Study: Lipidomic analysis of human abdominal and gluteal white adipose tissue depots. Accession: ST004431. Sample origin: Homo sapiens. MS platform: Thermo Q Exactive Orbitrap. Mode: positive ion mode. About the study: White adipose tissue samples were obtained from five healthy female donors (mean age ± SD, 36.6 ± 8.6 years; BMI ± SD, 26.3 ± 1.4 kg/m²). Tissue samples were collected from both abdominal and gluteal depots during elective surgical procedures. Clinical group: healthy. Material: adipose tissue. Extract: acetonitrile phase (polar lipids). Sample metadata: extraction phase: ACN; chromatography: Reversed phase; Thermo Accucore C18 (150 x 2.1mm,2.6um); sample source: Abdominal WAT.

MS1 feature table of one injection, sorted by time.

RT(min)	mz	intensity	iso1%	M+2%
23.39	829.7274	4.6e4	-	-
23.39	356.3894	4.6e4	-	-
23.39	436.8591	4.4e4	-	-
23.39	299.1478	4.4e4	-	-
23.43	481.2852	5.3e4	-	-
23.43	853.7308	5.0e4	-	-
23.43	461.3284	4.8e4	-	-
23.48	687.4439	5.7e4	-	-
23.48	891.7858	4.9e4	-	-
23.48	643.8366	4.9e4	-	-
23.48	502.4117	4.8e4	-	-
23.48	633.8081	4.4e4	-	-
23.48	297.2066	4.3e4	-	-
23.48	344.2996	4.1e4	-	-
23.52	833.2433	5.4e4	-	-
23.57	303.2901	5.0e4	-	-
23.61	263.0822	4.7e4	-	-
23.61	450.8967	4.7e4	-	-
23.66	489.8775	6.2e4	-	-
23.66	582.8637	5.6e4	-	-
23.66	341.0944	5.0e4	-	-
23.75	932.8670	6.9e4	-	-
23.75	325.2378	5.6e4	-	-
23.75	264.9290	4.7e4	-	-
23.75	317.3057	4.4e4	-	-
23.75	280.2358	4.2e4	-	-
23.79	476.3310	5.9e4	-	-
23.83	974.8151	6.2e4	-	-
23.83	369.2641	5.4e4	-	-
23.83	684.6141	5.0e4	-	-
23.83	267.2326	4.7e4	-	-
23.88	396.9077	5.0e4	-	-
23.92	516.3914	5.9e4	-	-
23.92	888.7663	5.4e4	-	-
23.92	446.3486	4.7e4	-	-
23.92	418.3498	4.5e4	-	-
23.92	453.1670	4.5e4	-	-
23.97	657.5873	5.1e4	-	-
24.01	911.8057	1.8e5	66	-
24.01	906.8510	1.7e5	77	-
